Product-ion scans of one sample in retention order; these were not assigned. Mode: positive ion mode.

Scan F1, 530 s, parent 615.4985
[64.097,42%]
[67.055,63%]
[69.071,57%]
[81.070,91%]
[83.086,39%]
[89.060,100%]
[93.070,62%]
[95.086,96%]
[107.086,48%]
[109.102,56%]
[119.086,43%]
[121.102,57%]
[133.086,40%]
[135.117,48%]

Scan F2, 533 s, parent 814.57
[81.070,1%]
[101.072,2%]
[189.091,3%]
[435.255,3%]
[447.218,5%]
[448.219,3%]
[461.234,8%]
[462.238,6%]
[507.278,8%]
[508.280,4%]
[534.263,25%]
[535.270,100%]
[536.274,47%]
[537.277,5%]

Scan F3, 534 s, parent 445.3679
[57.071,49%]
[69.070,70%]
[71.086,36%]
[81.070,48%]
[83.086,56%]
[93.070,21%]
[95.086,38%]
[97.102,41%]
[107.086,26%]
[109.101,24%]
[111.117,23%]
[139.075,100%]
[165.055,25%]
[165.091,26%]

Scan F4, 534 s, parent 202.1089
[79.030,4%]
[93.045,6%]
[119.061,3%]
[120.056,16%]
[121.064,3%]
[134.071,3%]
[145.101,4%]
[147.116,2%]
[159.117,4%]
[161.082,100%]
[162.087,6%]
[175.098,3%]
[179.093,7%]
[202.109,16%]

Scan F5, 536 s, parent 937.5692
[527.267,16%]
[533.220,17%]
[537.250,64%]
[538.256,15%]
[541.246,16%]
[555.261,28%]
[571.256,85%]
[572.263,100%]
[573.267,16%]
[581.241,22%]
[599.251,68%]
[600.254,21%]
[615.279,11%]
[641.260,15%]

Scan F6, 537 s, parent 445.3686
[57.071,49%]
[69.070,71%]
[71.086,34%]
[81.070,40%]
[83.086,53%]
[93.070,21%]
[95.086,46%]
[97.101,35%]
[107.086,26%]
[109.101,29%]
[111.117,21%]
[139.075,100%]
[165.054,21%]
[165.091,24%]

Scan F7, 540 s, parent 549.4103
[81.070,36%]
[93.070,62%]
[95.086,38%]
[105.070,57%]
[107.086,64%]
[109.101,32%]
[119.086,100%]
[121.101,67%]
[131.085,56%]
[133.101,48%]
[145.101,73%]
[157.101,44%]
[159.117,33%]
[173.132,34%]

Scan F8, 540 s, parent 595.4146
[81.071,39%]
[93.070,67%]
[95.086,37%]
[105.070,61%]
[107.086,65%]
[119.086,100%]
[121.102,66%]
[131.086,58%]
[133.101,56%]
[145.101,79%]
[157.101,49%]
[159.117,36%]
[171.117,34%]
[173.133,54%]

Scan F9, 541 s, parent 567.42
[81.070,40%]
[93.070,61%]
[95.086,40%]
[105.070,56%]
[107.086,57%]
[109.102,59%]
[119.086,100%]
[121.101,70%]
[131.086,65%]
[133.101,49%]
[143.086,37%]
[145.101,72%]
[157.101,50%]
[173.133,45%]

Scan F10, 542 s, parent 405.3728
[57.071,39%]
[69.070,28%]
[71.086,33%]
[83.086,29%]
[139.075,100%]
[151.112,32%]
[153.091,29%]
[167.107,44%]
[181.122,75%]
[195.138,71%]
[209.154,49%]
[223.169,29%]
[251.200,20%]
[405.373,54%]

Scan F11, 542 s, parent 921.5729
[509.217,10%]
[519.240,18%]
[533.217,9%]
[537.250,30%]
[549.250,30%]
[555.265,10%]
[565.245,100%]
[566.248,20%]
[583.255,29%]
[584.260,9%]
[593.239,55%]
[594.242,13%]
[625.266,43%]
[643.275,18%]

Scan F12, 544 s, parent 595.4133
[81.070,38%]
[93.070,57%]
[95.086,35%]
[105.070,63%]
[107.086,62%]
[119.086,88%]
[121.101,100%]
[131.086,49%]
[133.101,67%]
[145.101,79%]
[147.117,35%]
[157.101,55%]
[159.117,37%]
[173.133,40%]

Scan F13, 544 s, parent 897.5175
[447.214,7%]
[459.217,11%]
[460.226,37%]
[461.232,15%]
[492.252,27%]
[493.257,8%]
[505.221,9%]
[519.239,27%]
[520.245,13%]
[533.256,93%]
[534.259,21%]
[592.268,49%]
[593.276,100%]
[594.280,21%]

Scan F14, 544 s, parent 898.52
[459.218,11%]
[460.226,39%]
[461.231,27%]
[492.253,26%]
[493.256,16%]
[505.223,11%]
[519.240,23%]
[520.245,21%]
[521.252,8%]
[533.256,79%]
[534.259,45%]
[592.269,40%]
[593.276,100%]
[594.279,47%]

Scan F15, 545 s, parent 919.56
[521.218,6%]
[531.242,8%]
[535.236,7%]
[553.246,9%]
[563.229,26%]
[581.240,100%]
[582.243,21%]
[595.255,8%]
[605.240,18%]
[609.234,17%]
[613.267,13%]
[640.254,8%]
[641.261,50%]
[642.267,8%]

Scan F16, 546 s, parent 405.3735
[57.071,26%]
[69.071,20%]
[71.086,25%]
[83.086,17%]
[97.102,12%]
[139.075,100%]
[151.112,14%]
[153.091,19%]
[167.107,26%]
[181.122,42%]
[195.138,37%]
[209.154,29%]
[223.170,21%]
[405.373,40%]

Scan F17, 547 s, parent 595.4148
[67.055,23%]
[81.070,42%]
[93.070,50%]
[95.086,33%]
[105.070,42%]
[107.086,42%]
[109.101,32%]
[119.086,56%]
[121.101,100%]
[131.086,25%]
[133.101,42%]
[145.101,43%]
[157.101,32%]
[159.117,24%]

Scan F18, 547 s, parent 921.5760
[509.217,23%]
[533.217,18%]
[537.250,71%]
[549.250,27%]
[555.263,35%]
[565.245,97%]
[566.248,22%]
[582.246,34%]
[583.255,100%]
[584.260,31%]
[593.239,61%]
[625.266,68%]
[643.276,99%]
[644.279,18%]

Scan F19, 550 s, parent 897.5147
[459.215,18%]
[460.225,93%]
[461.231,34%]
[492.252,70%]
[505.221,23%]
[519.239,54%]
[520.244,31%]
[531.239,19%]
[533.254,91%]
[534.259,20%]
[591.258,19%]
[592.267,47%]
[593.275,100%]
[594.279,22%]

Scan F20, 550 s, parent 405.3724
[57.071,44%]
[69.070,25%]
[71.086,35%]
[83.086,29%]
[97.101,22%]
[139.075,100%]
[151.111,33%]
[153.091,29%]
[167.106,49%]
[181.122,73%]
[195.138,71%]
[209.153,45%]
[223.169,32%]
[405.372,46%]

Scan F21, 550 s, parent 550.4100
[81.070,36%]
[93.070,48%]
[95.086,23%]
[105.070,49%]
[107.086,36%]
[109.101,31%]
[119.086,53%]
[121.101,100%]
[133.101,40%]
[145.101,39%]
[157.101,28%]
[159.117,20%]
[173.131,18%]
[311.294,24%]

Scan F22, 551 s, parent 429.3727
[57.071,18%]
[71.086,14%]
[81.070,6%]
[85.102,8%]
[95.086,6%]
[149.096,10%]
[163.112,16%]
[165.091,100%]
[166.095,5%]
[175.112,7%]
[177.091,13%]
[191.107,12%]
[205.122,13%]
[219.138,6%]

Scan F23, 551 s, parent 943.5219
[459.218,14%]
[485.235,14%]
[503.245,20%]
[515.243,19%]
[531.239,17%]
[533.255,28%]
[559.232,21%]
[605.278,15%]
[607.291,24%]
[633.276,13%]
[865.489,100%]
[866.492,36%]
[893.486,45%]
[894.487,16%]

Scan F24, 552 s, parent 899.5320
[459.217,11%]
[460.225,39%]
[461.229,15%]
[492.252,31%]
[493.254,9%]
[505.223,12%]
[519.240,22%]
[520.245,17%]
[533.255,85%]
[534.259,26%]
[591.256,7%]
[592.268,48%]
[593.276,100%]
[594.279,24%]

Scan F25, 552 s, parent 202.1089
[79.029,4%]
[93.045,4%]
[95.061,2%]
[119.061,3%]
[120.056,14%]
[121.064,4%]
[134.071,3%]
[145.101,3%]
[159.117,2%]
[161.082,100%]
[162.087,5%]
[175.098,2%]
[179.093,5%]
[202.109,13%]

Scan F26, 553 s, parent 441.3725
[55.055,32%]
[69.070,39%]
[81.070,42%]
[83.086,30%]
[95.086,92%]
[97.102,60%]
[107.086,57%]
[109.101,100%]
[119.086,30%]
[121.101,59%]
[123.117,53%]
[133.101,29%]
[135.117,38%]
[149.132,43%]

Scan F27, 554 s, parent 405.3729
[57.071,26%]
[71.086,26%]
[85.102,17%]
[93.070,53%]
[95.086,44%]
[111.081,37%]
[139.075,100%]
[153.091,42%]
[167.107,31%]
[181.122,30%]
[195.138,22%]
[209.154,19%]
[223.169,12%]
[405.373,38%]

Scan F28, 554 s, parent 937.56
[160.075,17%]
[481.184,18%]
[521.217,20%]
[540.196,20%]
[541.206,39%]
[542.211,17%]
[569.200,25%]
[579.224,24%]
[580.228,44%]
[581.238,100%]
[582.243,45%]
[598.241,18%]
[599.246,16%]
[681.348,15%]

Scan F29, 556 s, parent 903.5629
[465.229,14%]
[493.264,15%]
[503.244,71%]
[504.249,15%]
[521.256,38%]
[522.258,10%]
[537.250,81%]
[538.257,100%]
[539.261,17%]
[547.234,25%]
[548.236,10%]
[565.245,68%]
[566.248,16%]
[607.254,14%]

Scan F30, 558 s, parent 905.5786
[503.243,8%]
[504.248,13%]
[522.258,8%]
[537.250,8%]
[538.255,25%]
[539.261,22%]
[565.245,10%]
[566.248,17%]
[567.260,100%]
[568.263,16%]
[595.255,17%]
[626.273,28%]
[627.281,93%]
[628.284,17%]

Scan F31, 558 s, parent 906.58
[493.222,8%]
[494.227,6%]
[507.239,6%]
[539.259,4%]
[566.250,4%]
[567.260,95%]
[568.263,53%]
[569.266,6%]
[595.255,20%]
[596.259,12%]
[626.273,25%]
[627.281,100%]
[628.284,57%]
[629.288,7%]

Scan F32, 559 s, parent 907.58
[493.224,5%]
[494.227,9%]
[495.233,6%]
[508.243,6%]
[567.260,53%]
[568.263,93%]
[569.266,26%]
[595.255,10%]
[596.258,19%]
[597.263,7%]
[626.273,11%]
[627.280,68%]
[628.284,100%]
[629.287,33%]

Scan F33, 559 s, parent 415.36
[57.071,9%]
[69.071,3%]
[71.086,8%]
[85.102,4%]
[95.086,3%]
[135.081,4%]
[149.096,7%]
[150.068,19%]
[151.075,100%]
[152.081,4%]
[163.075,6%]
[177.091,20%]
[191.107,24%]
[205.122,7%]

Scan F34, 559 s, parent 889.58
[485.233,18%]
[486.240,27%]
[503.244,24%]
[504.248,28%]
[515.243,21%]
[516.248,34%]
[531.240,60%]
[532.243,100%]
[533.246,30%]
[549.249,19%]
[550.254,27%]
[559.234,28%]
[560.238,55%]
[592.264,31%]

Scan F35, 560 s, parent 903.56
[465.228,13%]
[466.237,11%]
[493.269,14%]
[503.245,78%]
[504.248,16%]
[521.256,41%]
[537.250,75%]
[538.257,100%]
[539.262,19%]
[547.234,27%]
[565.245,83%]
[566.249,19%]
[607.255,16%]
[625.267,15%]

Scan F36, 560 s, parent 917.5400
[460.227,14%]
[475.210,10%]
[485.234,17%]
[503.245,29%]
[515.245,26%]
[518.231,21%]
[531.240,100%]
[532.243,22%]
[549.249,27%]
[559.234,52%]
[560.237,10%]
[591.261,71%]
[592.264,17%]
[609.271,26%]

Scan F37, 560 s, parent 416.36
[57.071,6%]
[69.070,3%]
[71.086,4%]
[149.096,3%]
[150.068,23%]
[151.075,100%]
[152.079,10%]
[163.075,3%]
[177.091,14%]
[178.095,3%]
[191.107,24%]
[192.110,3%]
[205.122,6%]
[416.365,7%]

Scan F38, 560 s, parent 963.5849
[533.216,8%]
[535.234,8%]
[551.229,11%]
[561.251,19%]
[579.261,32%]
[591.260,28%]
[597.273,10%]
[607.255,100%]
[608.258,18%]
[625.266,24%]
[635.250,53%]
[636.253,11%]
[667.277,35%]
[685.284,12%]

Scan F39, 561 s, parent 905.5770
[493.220,9%]
[503.244,5%]
[504.248,8%]
[507.242,6%]
[537.251,5%]
[538.255,12%]
[539.261,11%]
[566.249,9%]
[567.260,99%]
[568.263,19%]
[595.255,20%]
[626.273,29%]
[627.281,100%]
[628.285,18%]

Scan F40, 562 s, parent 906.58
[493.221,9%]
[494.226,6%]
[507.241,7%]
[539.260,8%]
[566.250,6%]
[567.260,98%]
[568.263,53%]
[569.269,7%]
[595.255,21%]
[596.259,13%]
[626.273,26%]
[627.280,100%]
[628.284,54%]
[629.289,7%]

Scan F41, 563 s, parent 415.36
[57.071,6%]
[69.071,2%]
[71.086,4%]
[85.102,3%]
[135.081,2%]
[149.096,3%]
[150.068,16%]
[151.075,100%]
[152.082,5%]
[163.075,3%]
[165.091,3%]
[177.091,19%]
[191.107,24%]
[205.122,8%]

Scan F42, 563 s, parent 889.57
[485.233,18%]
[486.240,25%]
[503.244,22%]
[504.248,32%]
[515.243,21%]
[516.248,33%]
[531.240,59%]
[532.243,100%]
[533.246,30%]
[549.249,18%]
[550.253,25%]
[559.234,28%]
[560.237,55%]
[592.264,31%]

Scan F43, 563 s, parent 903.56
[465.229,12%]
[466.236,11%]
[493.268,12%]
[503.245,76%]
[504.249,17%]
[521.255,41%]
[537.250,79%]
[538.258,100%]
[539.262,17%]
[547.234,26%]
[565.245,76%]
[566.249,20%]
[607.255,16%]
[625.266,12%]

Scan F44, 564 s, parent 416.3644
[57.071,3%]
[69.070,2%]
[71.086,2%]
[135.081,2%]
[150.068,26%]
[151.075,100%]
[152.081,9%]
[163.076,2%]
[164.083,3%]
[177.091,10%]
[191.107,26%]
[192.110,3%]
[205.123,4%]
[416.365,9%]

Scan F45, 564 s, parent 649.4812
[81.032,3%]
[107.086,3%]
[147.041,5%]
[185.058,4%]
[200.080,3%]
[204.112,77%]
[243.099,12%]
[257.114,6%]
[355.224,4%]
[397.272,4%]
[453.328,3%]
[468.357,100%]
[469.359,15%]
[649.480,81%]

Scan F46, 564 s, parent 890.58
[486.239,28%]
[504.248,37%]
[505.252,29%]
[516.247,38%]
[517.251,36%]
[531.240,38%]
[532.243,100%]
[533.246,98%]
[550.254,30%]
[551.257,28%]
[560.238,58%]
[561.241,54%]
[592.264,31%]
[593.267,33%]

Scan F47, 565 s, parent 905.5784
[493.218,9%]
[504.247,9%]
[537.249,6%]
[538.255,16%]
[539.262,13%]
[565.247,7%]
[566.250,11%]
[567.260,100%]
[568.265,19%]
[595.255,22%]
[596.257,6%]
[626.274,28%]
[627.281,81%]
[628.285,15%]

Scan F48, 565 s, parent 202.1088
[68.050,2%]
[79.030,5%]
[93.045,4%]
[95.061,2%]
[119.061,3%]
[120.056,16%]
[121.064,5%]
[134.072,4%]
[159.117,2%]
[161.082,100%]
[162.087,5%]
[175.097,2%]
[179.093,5%]
[202.110,14%]

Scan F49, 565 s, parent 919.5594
[519.239,22%]
[535.235,28%]
[536.237,19%]
[547.232,20%]
[550.249,15%]
[563.230,40%]
[581.241,100%]
[582.243,15%]
[593.240,45%]
[595.261,17%]
[609.269,15%]
[610.274,17%]
[623.252,42%]
[641.262,63%]

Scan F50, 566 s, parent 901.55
[459.217,9%]
[460.225,49%]
[461.231,16%]
[492.253,36%]
[493.256,8%]
[505.223,15%]
[519.239,36%]
[520.245,19%]
[533.255,85%]
[534.259,19%]
[591.260,7%]
[592.268,48%]
[593.276,100%]
[594.279,22%]

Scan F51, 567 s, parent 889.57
[485.233,16%]
[486.239,23%]
[503.244,22%]
[504.248,31%]
[515.244,24%]
[516.247,33%]
[531.239,57%]
[532.242,100%]
[533.245,26%]
[549.247,19%]
[550.253,26%]
[559.234,26%]
[560.237,56%]
[592.264,28%]

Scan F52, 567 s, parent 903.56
[460.224,32%]
[461.228,44%]
[493.257,33%]
[503.245,31%]
[520.243,37%]
[521.253,33%]
[533.256,45%]
[534.259,76%]
[537.251,29%]
[538.257,38%]
[565.245,46%]
[593.274,82%]
[594.279,100%]
[595.282,31%]

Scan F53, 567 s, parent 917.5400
[475.210,24%]
[503.246,37%]
[518.231,48%]
[531.241,55%]
[535.232,26%]
[548.240,20%]
[549.250,70%]
[550.255,17%]
[559.235,36%]
[579.220,25%]
[591.261,61%]
[608.262,25%]
[609.270,100%]
[610.273,20%]

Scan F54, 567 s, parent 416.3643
[57.070,3%]
[71.086,4%]
[98.096,2%]
[135.080,3%]
[150.067,32%]
[151.075,100%]
[152.082,11%]
[163.075,4%]
[164.083,3%]
[177.091,11%]
[191.106,29%]
[192.110,2%]
[205.122,4%]
[416.366,10%]

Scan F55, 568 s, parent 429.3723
[57.071,20%]
[64.007,10%]
[71.086,14%]
[85.102,8%]
[95.086,8%]
[109.101,5%]
[149.096,10%]
[163.112,13%]
[165.091,100%]
[166.095,6%]
[177.091,13%]
[191.106,14%]
[203.107,6%]
[205.122,13%]

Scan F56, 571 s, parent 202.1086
[68.050,2%]
[79.029,5%]
[93.045,4%]
[95.060,2%]
[119.060,3%]
[120.056,13%]
[121.064,4%]
[134.071,3%]
[145.101,3%]
[161.082,100%]
[162.087,4%]
[175.098,2%]
[179.093,5%]
[202.108,12%]

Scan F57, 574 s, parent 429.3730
[57.071,22%]
[71.086,14%]
[81.070,5%]
[85.102,9%]
[95.086,8%]
[149.096,12%]
[163.112,17%]
[165.091,100%]
[166.094,5%]
[175.112,7%]
[177.091,15%]
[191.107,12%]
[205.122,12%]
[219.138,6%]

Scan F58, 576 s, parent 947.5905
[507.240,6%]
[535.234,13%]
[536.240,7%]
[537.250,3%]
[549.249,8%]
[567.261,9%]
[568.266,4%]
[595.255,15%]
[596.261,4%]
[609.271,100%]
[610.274,18%]
[668.284,28%]
[669.292,97%]
[670.295,17%]

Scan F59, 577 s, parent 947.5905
[507.241,6%]
[535.234,13%]
[536.238,10%]
[549.250,8%]
[567.260,12%]
[568.266,8%]
[595.255,14%]
[596.259,8%]
[609.271,94%]
[610.274,54%]
[611.278,7%]
[668.284,22%]
[669.292,100%]
[670.295,53%]

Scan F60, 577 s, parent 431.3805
[57.071,13%]
[71.086,9%]
[85.102,5%]
[163.112,5%]
[164.084,28%]
[164.115,6%]
[165.091,100%]
[166.095,70%]
[167.097,17%]
[178.095,5%]
[192.110,5%]
[205.123,8%]
[206.126,9%]
[431.385,7%]

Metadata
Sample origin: Euphorbiaceae
Instrument: Q-Exactive Plus
Study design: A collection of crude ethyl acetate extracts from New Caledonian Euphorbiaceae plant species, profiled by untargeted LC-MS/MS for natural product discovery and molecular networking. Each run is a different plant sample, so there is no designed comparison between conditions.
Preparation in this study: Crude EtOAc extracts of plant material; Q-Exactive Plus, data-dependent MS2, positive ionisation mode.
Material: plant crude extract
Extract: ethyl acetate
Setting: New Caledonia
Method: Q-Exactive Plus, ddMS2, positive mode
Title: New Caledonian Euphorbiaceae part1
Keywords: euphorbiaceae, new-caledonia
